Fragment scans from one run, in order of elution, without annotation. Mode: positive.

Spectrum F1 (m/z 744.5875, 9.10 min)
mz = [84.9943, 124.9711, 184.0520, 185.0559, 369.2936, 428.3677, 429.3716, 430.3734, 493.2695, 495.2922, 741.5266, 741.5674, 742.5777, 744.5898]
intensity = [12, 21, 1000, 54, 22, 282, 82, 13, 17, 15, 11, 11, 21, 63]

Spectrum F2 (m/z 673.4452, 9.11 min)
mz = [264.2541, 289.1651, 341.1992, 355.2131, 369.1948, 370.1979, 371.2080, 528.5068, 530.5185, 548.5048, 548.5333, 670.4585, 671.4365, 673.4457]
intensity = [52, 63, 91, 101, 1000, 209, 80, 50, 44, 54, 63, 57, 181, 360]

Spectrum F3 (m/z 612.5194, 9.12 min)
mz = [84.9944, 95.0530, 97.0692, 144.0762, 177.1421, 195.1544, 239.2204, 257.2327, 267.1452, 297.1940, 298.1975, 355.1784, 610.5037, 612.5195]
intensity = [199, 23, 27, 45, 61, 79, 43, 42, 26, 241, 47, 43, 147, 1000]

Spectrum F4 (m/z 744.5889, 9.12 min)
mz = [124.9722, 184.0523, 185.0555, 309.2316, 369.2888, 428.3676, 429.3711, 493.2742, 494.2774, 742.5726, 744.5905]
intensity = [17, 1000, 60, 11, 11, 176, 57, 79, 22, 22, 56]

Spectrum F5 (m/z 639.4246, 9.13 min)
mz = [95.0530, 119.0566, 245.2114, 256.2503, 262.2386, 263.2405, 280.2504, 334.3000, 500.4788, 501.4832, 518.4901, 519.4927, 637.4402, 639.4225]
intensity = [32, 32, 33, 37, 649, 43, 251, 48, 1000, 132, 991, 95, 36, 142]

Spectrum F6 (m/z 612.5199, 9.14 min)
mz = [84.9944, 144.0762, 177.1419, 195.1542, 239.2206, 257.2326, 267.1454, 297.1940, 298.1976, 355.1792, 356.1821, 356.2715, 610.5043, 612.5195]
intensity = [216, 43, 70, 82, 39, 39, 20, 256, 52, 215, 43, 21, 100, 1000]

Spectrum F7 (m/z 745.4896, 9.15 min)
mz = [86.0618, 124.9714, 184.0523, 185.0553, 428.3678, 429.3707, 493.2736, 494.2763, 742.5741, 743.5825, 745.4883]
intensity = [11, 16, 1000, 61, 87, 21, 65, 22, 20, 11, 288]

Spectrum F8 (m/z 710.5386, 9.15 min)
mz = [184.0514, 352.3115, 390.2894, 392.3076, 393.3079, 408.3017, 416.3109, 454.2935, 646.5387, 647.5428, 648.5457, 707.1692, 708.1726, 710.5388]
intensity = [45, 44, 34, 54, 23, 47, 24, 41, 317, 142, 24, 80, 118, 1000]

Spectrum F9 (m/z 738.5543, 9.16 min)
mz = [146.9563, 184.0523, 185.0551, 260.2215, 280.2545, 361.2653, 362.2692, 449.2606, 613.5535, 614.5541, 679.4690, 680.4773, 735.5032, 736.5123]
intensity = [38, 1000, 39, 103, 41, 174, 38, 60, 62, 44, 70, 43, 88, 59]

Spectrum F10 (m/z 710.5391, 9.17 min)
mz = [184.0545, 337.2650, 390.2906, 392.3059, 393.3117, 408.3018, 409.3058, 454.2940, 646.5397, 647.5432, 648.5464, 707.1722, 708.1714, 710.5386]
intensity = [9, 7, 23, 85, 17, 52, 13, 11, 367, 154, 32, 18, 19, 1000]

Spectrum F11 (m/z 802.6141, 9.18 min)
mz = [86.0628, 104.0763, 132.0750, 178.0857, 184.0524, 185.0556, 186.0576, 799.6354, 800.6072, 802.6140]
intensity = [12, 171, 74, 13, 143, 39, 18, 10, 1000, 161]

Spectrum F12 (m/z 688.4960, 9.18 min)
mz = [108.0176, 169.9728, 350.2985, 368.3086, 369.3098, 374.2910, 414.2977, 432.3080, 438.2930, 606.5470, 624.4950, 685.4571, 686.4591, 688.4926]
intensity = [195, 156, 411, 595, 140, 142, 224, 397, 227, 145, 179, 299, 246, 1000]

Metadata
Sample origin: Sarcophyton glaucum
Instrument: maXis
Study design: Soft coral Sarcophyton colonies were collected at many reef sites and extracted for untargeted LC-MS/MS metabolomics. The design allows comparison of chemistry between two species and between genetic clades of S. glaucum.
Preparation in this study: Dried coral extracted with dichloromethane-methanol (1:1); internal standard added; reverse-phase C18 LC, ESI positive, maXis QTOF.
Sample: extract: dichloromethane-methanol (1:1); latitude and longitude as deposited: 7.27 N, 134.53 E; method: C18 reverse phase, ESI positive, maXis; material: soft coral tissue, dried; genotype: clade F
Study: Sarcophyton coral samples from Palau
Accession: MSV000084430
